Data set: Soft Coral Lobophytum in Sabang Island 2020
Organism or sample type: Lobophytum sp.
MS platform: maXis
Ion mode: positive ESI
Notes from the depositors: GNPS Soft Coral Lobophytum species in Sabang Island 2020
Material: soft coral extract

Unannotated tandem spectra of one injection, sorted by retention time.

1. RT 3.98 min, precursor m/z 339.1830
107.0580 8
117.0420 7
119.0587 11
130.0593 21
133.0735 9
137.0692 8
143.0618 15
145.0775 9
154.0574 11
157.0747 9
159.0973 6
181.9650 8
195.0946 6
209.0310 7
225.1460 7
251.1626 7
337.1666 9
339.1816 100

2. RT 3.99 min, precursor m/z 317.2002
91.0218 52
93.0388 65
105.0396 71
107.0561 74
119.0571 96
121.0729 55
131.0589 72
133.0752 100
143.0615 50
145.0763 89
147.0544 51
147.0922 50
157.0777 63
159.0937 71
161.0725 63
171.0940 65
173.1103 64
197.1131 60

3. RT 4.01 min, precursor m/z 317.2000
93.0384 49
105.0398 77
107.0557 84
119.0572 76
131.0591 70
133.0754 100
135.0537 47
143.0599 67
145.0774 96
147.0561 52
147.0923 64
157.0789 69
159.0951 61
161.0721 54
169.0804 50
171.0952 73
173.0743 48
197.1125 48

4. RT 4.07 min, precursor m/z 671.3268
263.1065 1
293.0412 1
339.1825 11
340.1869 3
341.1966 1
344.1366 3
347.0890 1
353.1637 38
354.1648 9
355.1787 55
356.1809 14
357.1943 11
358.1981 2
359.1702 1
359.2102 2
509.2694 10
510.2715 3
671.3256 100

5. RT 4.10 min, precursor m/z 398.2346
111.0507 6
145.0774 5
155.0625 4
159.0931 3
171.0938 3
181.0323 4
181.0814 3
185.1117 3
199.0437 3
275.1183 3
321.1708 9
337.1679 11
339.1841 63
340.1874 17
341.1936 5
371.2123 3
381.1950 6
398.2352 100

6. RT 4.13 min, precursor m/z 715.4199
321.1699 2
337.1664 2
339.1833 100
340.1869 22
341.1934 4
343.2119 1
357.1938 1
381.1966 3
397.1911 47
398.1948 10
399.2069 41
400.2110 10
401.2226 8
402.2238 2

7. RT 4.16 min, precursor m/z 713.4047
242.1105 10
251.1154 33
252.1195 9
260.1203 27
339.1834 100
340.1880 16
341.1996 20
353.1636 22
365.1920 17
366.1905 7
397.1922 73
398.1958 19
399.2085 47
400.2042 11
401.2159 8
482.2759 38
482.7745 36
483.2873 7

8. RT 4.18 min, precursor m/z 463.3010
107.0569 13
109.0720 15
119.0579 15
133.0752 15
135.0910 25
137.0340 100
138.0374 12
145.0761 11
147.0925 12
149.1085 11
153.1039 16
161.0364 15
163.0162 15
175.0541 22
177.0688 19
187.1289 13
189.0706 15
215.0887 14

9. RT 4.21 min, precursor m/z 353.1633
105.0380 2
107.0566 2
121.0750 2
133.0743 1
143.0585 2
149.0717 2
155.0632 2
157.0785 3
163.0517 3
195.0981 2
196.1043 2
200.9885 2
209.0355 2
235.0476 2
247.9204 2
261.1447 2
293.0445 2
353.1637 100

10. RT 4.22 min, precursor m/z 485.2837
159.0180 1
267.0731 1
293.0441 1
319.2126 2
357.1899 1
359.1811 1
373.1537 1
379.0186 1
383.2098 1
411.2059 2
467.2696 2
483.2708 12
485.2834 100

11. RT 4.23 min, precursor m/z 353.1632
79.0207 4
95.0556 5
105.0376 5
119.0572 5
121.0719 5
130.9770 7
131.0581 5
132.0623 4
135.0523 5
147.0981 3
148.9860 6
162.1147 4
173.1118 5
191.0021 4
197.1089 5
293.0406 4
311.0513 5
353.1625 100

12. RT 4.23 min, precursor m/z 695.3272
275.1098 1
339.1813 1
343.2143 1
353.1682 2
355.1834 1
356.1397 3
357.1478 4
357.1949 2
357.6514 1
358.1963 2
359.2096 1
373.1920 1
375.1931 1
533.2711 15
534.2715 3
535.2830 6
536.2821 2
695.3264 100

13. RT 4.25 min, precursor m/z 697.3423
259.0645 1
276.1148 1
347.0857 1
353.1635 1
357.1463 3
358.1487 1
365.0967 2
397.1920 5
398.1993 1
399.2071 1
421.1270 1
533.2701 2
535.2855 11
536.2875 4
695.3268 9
697.3421 100

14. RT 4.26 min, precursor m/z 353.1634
91.0211 7
93.0381 9
95.0527 5
105.0401 12
119.0570 10
121.0733 6
133.0747 11
143.0564 6
145.0770 6
147.0911 9
149.1069 6
157.0779 9
161.1086 6
175.1256 6
181.0796 8
251.1610 6
259.1922 13
353.1632 100

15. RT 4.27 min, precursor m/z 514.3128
159.0951 4
223.1132 4
293.1959 4
339.1828 6
373.1631 4
374.2946 4
388.2749 10
390.2907 37
391.2939 15
434.3181 8
450.3138 66
451.3177 25
452.2714 7
453.2750 5
454.2904 21
455.2945 4
478.1519 4
514.3126 100

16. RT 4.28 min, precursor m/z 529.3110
137.0331 1
451.2749 1
467.2646 1
469.2881 32
470.2919 11
471.2940 1
485.2527 1
526.2850 1
527.2977 2
529.3112 100

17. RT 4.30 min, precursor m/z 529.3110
137.0343 2
234.1105 1
331.1837 1
347.1790 1
349.1951 3
451.2756 1
467.2628 1
469.2883 39
470.2920 13
471.2936 2
485.2518 2
486.2584 1
511.3010 1
526.2801 1
527.2929 2
529.3108 100

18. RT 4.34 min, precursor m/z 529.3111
147.0944 1
159.0928 1
231.0506 1
331.1844 1
349.1954 3
357.1942 1
451.2792 1
466.2669 1
467.2567 2
469.2885 17
470.2885 5
471.2942 1
485.2536 1
511.2972 1
512.2994 1
526.2859 3
527.2960 5
529.3111 100

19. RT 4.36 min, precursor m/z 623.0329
289.9303 6
331.9433 9
351.9506 6
353.9476 4
393.9637 16
395.9586 4
413.9704 11
415.9669 10
455.9826 14
457.9804 6
475.9899 18
477.9863 27
540.0045 79
541.0060 8
558.0155 25
623.0322 100

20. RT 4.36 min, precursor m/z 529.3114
72.0074 1
148.9883 1
149.1068 1
276.1184 2
339.1813 1
349.1949 1
357.1462 1
467.2420 1
467.2745 2
468.2611 1
469.2898 16
470.2890 6
511.3020 2
512.3074 1
513.3060 1
527.2139 1
527.2944 5
529.3119 100

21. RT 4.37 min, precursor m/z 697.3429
276.1176 2
339.1808 1
347.0862 1
357.1477 6
357.6504 2
358.1527 1
381.1966 1
383.1766 1
385.1912 1
385.2275 1
535.2860 11
536.2863 3
697.3424 100

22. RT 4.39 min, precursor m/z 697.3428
271.1933 1
276.1193 2
281.1767 2
299.1868 3
339.1838 6
353.1650 2
355.1530 2
357.1503 3
363.1630 7
369.1986 2
381.1970 3
383.1752 3
383.2126 4
385.1882 3
385.2263 3
535.2860 13
536.2883 3
697.3428 100

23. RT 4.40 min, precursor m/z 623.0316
289.9308 5
331.9424 8
351.9503 7
352.9353 4
393.9633 16
395.9607 4
413.9716 9
415.9675 10
455.9828 16
457.9792 5
475.9903 19
477.9862 29
540.0038 81
541.0065 9
558.0150 28
623.0315 100

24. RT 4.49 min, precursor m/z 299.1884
105.0399 70
119.0573 67
131.0591 78
133.0748 57
143.0604 58
145.0762 77
155.0626 57
157.0771 94
159.0936 52
161.0731 52
169.0783 63
171.0957 62
181.0791 50
183.0956 71
197.1130 61
211.1290 55
215.1251 55
299.1882 100

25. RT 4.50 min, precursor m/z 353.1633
95.0541 1
109.0769 1
119.0579 1
121.0754 1
140.9982 1
145.0777 1
156.0669 1
159.0552 1
161.0731 1
161.1098 1
163.0493 1
171.0569 1
199.0453 1
217.0595 1
295.1043 1
311.1530 1
329.1660 1
353.1627 100

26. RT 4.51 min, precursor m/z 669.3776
339.1831 5
340.1869 2
353.1634 100
354.1667 23
355.1780 26
356.1825 4
371.1757 1

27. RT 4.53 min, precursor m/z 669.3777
339.1834 7
340.1851 1
353.1632 100
354.1672 23
355.1785 29
356.1816 4
357.1934 1

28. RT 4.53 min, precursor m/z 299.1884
105.0410 94
107.0569 57
119.0565 63
131.0600 79
133.0759 69
143.0604 63
145.0758 88
147.0925 67
157.0774 77
159.0947 80
169.0787 57
171.0953 60
183.0961 100
197.1120 60
211.1291 65
253.1799 79
281.1747 65
299.1882 85

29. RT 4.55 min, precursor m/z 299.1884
105.0400 100
107.0557 45
119.0584 37
131.0594 59
133.0755 70
143.0611 68
145.0768 71
155.0612 44
157.0781 71
159.0926 74
169.0772 46
171.0936 43
173.1102 45
183.0957 71
185.1120 53
197.1134 62
281.1747 38
299.1876 44

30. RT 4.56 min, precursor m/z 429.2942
93.0371 6
109.0725 6
123.0886 5
133.0751 6
135.0915 8
137.0339 100
138.0366 8
173.1111 5
175.0528 24
177.0696 9
189.0700 8
189.1440 5
201.0716 13
203.0878 5
215.0901 15
229.1019 6
243.1219 7
411.2825 6

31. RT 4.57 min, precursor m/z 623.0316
289.9318 4
329.9480 4
331.9433 9
351.9508 7
353.9471 4
373.9559 4
393.9646 19
413.9707 13
415.9665 10
455.9831 15
457.9796 5
475.9887 16
477.9862 34
540.0043 80
541.0067 7
558.0154 26
559.0204 4
623.0316 100

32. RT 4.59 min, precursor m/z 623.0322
269.9238 4
289.9307 4
331.9430 9
351.9524 7
393.9637 16
413.9716 11
415.9680 10
455.9826 15
457.9796 5
475.9893 18
477.9856 30
478.9848 4
540.0042 75
541.0060 8
558.0156 26
559.0165 4
623.0321 100

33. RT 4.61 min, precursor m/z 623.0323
269.9247 4
289.9300 4
331.9441 10
351.9490 8
353.9452 5
373.9572 4
393.9638 17
395.9584 4
413.9691 10
415.9673 13
455.9817 18
457.9796 5
475.9905 19
477.9846 31
540.0039 84
541.0074 10
558.0157 29
623.0309 100

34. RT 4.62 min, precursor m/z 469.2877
133.0769 2
135.0890 2
145.0756 2
184.0531 12
253.1834 2
276.1898 2
333.2230 3
339.1839 4
341.1998 3
356.1563 2
367.2166 14
368.2234 2
395.2112 31
396.2187 4
399.2054 7
466.2692 2
467.2736 100
469.2876 55

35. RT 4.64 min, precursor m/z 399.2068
93.0381 2
98.9438 4
121.0742 2
131.0591 3
133.0745 3
143.0613 2
145.0762 3
171.0961 2
339.1831 47
340.1858 7
341.1953 2
355.1510 5
356.1531 2
373.1612 3
374.1647 3
391.1709 3
397.1946 4
399.2068 100

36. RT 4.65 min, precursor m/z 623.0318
287.9326 4
289.9308 6
290.9140 4
331.9427 8
351.9515 7
353.9471 4
373.9590 4
393.9630 17
413.9706 11
415.9671 12
455.9831 17
457.9810 5
475.9897 20
477.9863 36
540.0043 87
541.0065 10
558.0158 31
623.0314 100

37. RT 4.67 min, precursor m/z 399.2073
105.0410 10
119.0579 8
143.0610 11
165.0677 7
171.0568 8
197.0251 6
331.1817 6
337.1650 16
338.1724 10
339.1823 100
340.1896 16
341.1975 32
355.1757 11
356.1830 10
357.1898 7
379.1770 7
397.1905 20
399.2060 94

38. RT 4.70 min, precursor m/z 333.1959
105.0398 7
107.0559 14
109.0722 15
135.0544 12
137.0703 13
145.0763 5
149.0716 19
151.0886 6
161.0735 6
165.0683 100
166.0721 8
175.0901 6
177.0693 14
189.0708 14
191.0862 8
203.0879 38
205.1031 9
283.1562 6

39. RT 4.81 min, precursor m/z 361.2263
81.0363 2
93.0389 2
105.0398 2
119.0574 2
121.0376 2
121.0733 2
131.0602 2
143.0617 2
145.0744 2
155.0613 2
157.0777 2
161.0731 2
197.1120 5
198.1156 3
301.2015 52
302.2048 8
359.2085 3
361.2259 100

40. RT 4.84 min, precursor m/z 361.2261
81.0343 2
105.0404 5
119.0571 4
121.0737 2
123.0527 2
131.0591 3
135.0920 2
143.0644 2
145.0770 4
147.0913 3
159.0578 2
159.0954 2
169.0794 2
197.1138 5
301.2021 59
302.2056 9
359.2069 3
361.2265 100

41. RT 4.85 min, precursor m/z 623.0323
269.9217 5
289.9319 4
329.9489 4
331.9442 8
351.9504 7
353.9460 5
393.9638 17
413.9706 12
415.9670 11
455.9847 14
457.9821 4
475.9897 18
477.9855 28
478.9865 4
540.0036 80
541.0055 9
558.0145 27
623.0315 100

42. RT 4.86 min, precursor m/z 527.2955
242.1091 1
347.1798 1
467.2726 31
468.2762 10
469.2801 1
527.2952 100

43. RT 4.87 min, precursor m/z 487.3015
93.0382 14
95.0544 13
107.0561 25
109.0715 15
119.0577 16
121.0733 16
133.0751 23
135.0908 51
137.0339 100
147.0922 21
149.1081 13
153.1038 13
161.1095 16
163.0161 23
165.0318 24
175.0535 20
177.0697 15
189.0704 14

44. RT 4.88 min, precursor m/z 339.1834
81.0365 31
105.0404 18
107.0557 23
121.0726 37
131.0576 38
133.0749 27
135.0914 27
143.0584 30
145.0780 35
159.0953 23
181.0337 19
187.1252 21
197.1110 20
255.1921 19
279.0778 30
335.1447 29
337.1682 47
339.1826 100

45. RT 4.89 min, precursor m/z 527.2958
233.1032 1
242.1090 1
347.1803 1
467.2723 35
468.2758 11
469.2784 2
527.2955 100

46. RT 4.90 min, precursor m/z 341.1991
91.0204 5
93.0364 4
95.0544 5
105.0413 5
107.0579 10
109.0703 4
119.0580 11
121.0720 6
131.0578 5
135.0867 4
145.0777 4
159.0933 9
171.0931 8
183.0932 4
187.1264 6
202.9267 4
339.1839 15
341.1980 100

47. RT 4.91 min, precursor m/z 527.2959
107.0566 1
242.1079 1
347.1831 1
467.2735 36
468.2758 10
469.2804 2
525.2852 1
527.2953 100

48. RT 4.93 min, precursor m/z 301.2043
81.0363 42
105.0406 79
107.0562 71
119.0567 97
121.0733 47
131.0592 100
133.0748 88
135.0909 49
143.0594 48
145.0766 71
147.0932 52
157.0783 86
159.0932 75
161.0729 44
171.0951 69
183.0931 40
185.1116 40
255.1963 59

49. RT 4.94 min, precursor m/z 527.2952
233.1036 1
242.1073 1
347.1777 1
395.3027 1
465.2491 1
467.2722 34
468.2764 10
469.2820 1
471.3405 1
509.2834 1
525.2840 2
527.2954 100

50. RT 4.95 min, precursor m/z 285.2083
105.0400 55
107.0555 58
119.0574 100
121.0734 71
131.0590 51
133.0752 64
135.0901 49
143.0615 49
145.0757 90
147.0923 89
157.0771 78
159.0941 79
161.1090 52
171.0950 59
173.1097 51
197.1137 50
199.1285 59
267.1952 60

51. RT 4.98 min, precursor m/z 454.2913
108.0247 5
121.0348 9
121.0721 3
152.0424 5
166.0613 5
233.1710 3
290.2424 3
306.2266 3
319.2476 8
320.2516 2
325.1996 2
374.2946 9
375.3020 3
390.2891 100
391.2938 27
392.2995 5
439.2729 4
454.2913 60

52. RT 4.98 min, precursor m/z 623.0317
269.9225 4
289.9292 5
291.9271 4
331.9444 10
351.9508 5
353.9463 4
393.9649 15
395.9604 4
413.9699 11
415.9664 10
455.9829 16
457.9801 6
475.9898 17
477.9850 31
540.0042 89
541.0083 8
558.0156 23
623.0318 100

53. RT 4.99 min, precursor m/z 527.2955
467.2730 27
468.2760 9
469.2779 2
527.2953 100

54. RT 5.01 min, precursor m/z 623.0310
289.9293 5
331.9436 8
351.9506 5
353.9476 4
393.9634 19
413.9711 10
415.9662 10
455.9820 14
457.9797 4
475.9918 15
477.9858 31
478.9827 4
540.0034 83
541.0079 9
558.0162 29
559.0187 5
623.0315 100

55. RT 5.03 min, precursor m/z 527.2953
119.0591 1
327.2192 1
385.2644 1
467.2729 31
468.2755 10
469.2779 2
525.2806 1
527.2952 100

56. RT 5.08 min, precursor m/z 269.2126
105.0413 38
107.0567 38
119.0572 57
131.0580 37
143.0600 77
145.0768 51
147.0924 57
157.0779 94
159.0940 74
171.0939 54
173.1106 34
185.1119 63
186.2013 41
197.1140 42
199.1279 68
213.1439 70
239.1613 35
269.2120 100

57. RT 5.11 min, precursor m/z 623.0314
269.9221 4
289.9296 4
291.9258 4
331.9447 10
351.9511 7
353.9471 5
393.9633 21
413.9707 12
415.9668 14
455.9829 19
457.9818 5
475.9897 18
477.9856 31
478.9828 4
540.0045 91
541.0073 9
558.0162 29
623.0320 100

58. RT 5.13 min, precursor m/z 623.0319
125.9649 4
287.9352 4
289.9308 5
331.9434 12
351.9528 6
393.9633 16
395.9580 4
413.9704 10
415.9670 9
455.9822 12
457.9785 6
475.9908 16
477.9865 30
478.9850 4
540.0043 74
541.0076 8
558.0152 26
623.0318 100

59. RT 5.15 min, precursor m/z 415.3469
70.0295 20
97.0447 5
97.0700 2
113.0421 4
115.0581 100
116.0423 40
117.0458 2
121.0729 2
133.0707 9
141.0407 7
158.0585 6
159.0542 3
361.3117 6
379.3242 10
380.3097 12
397.3357 8
398.3220 10
415.3471 6

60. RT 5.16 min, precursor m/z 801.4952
339.1845 2
340.1854 1
367.1804 9
368.1831 2
397.1910 2
427.2031 29
428.2072 7
429.2121 1
467.2737 1
468.2770 1
483.2714 1
485.2847 27
486.2858 7
487.2932 1
757.5032 1
783.4798 1
799.4775 4
801.4949 100
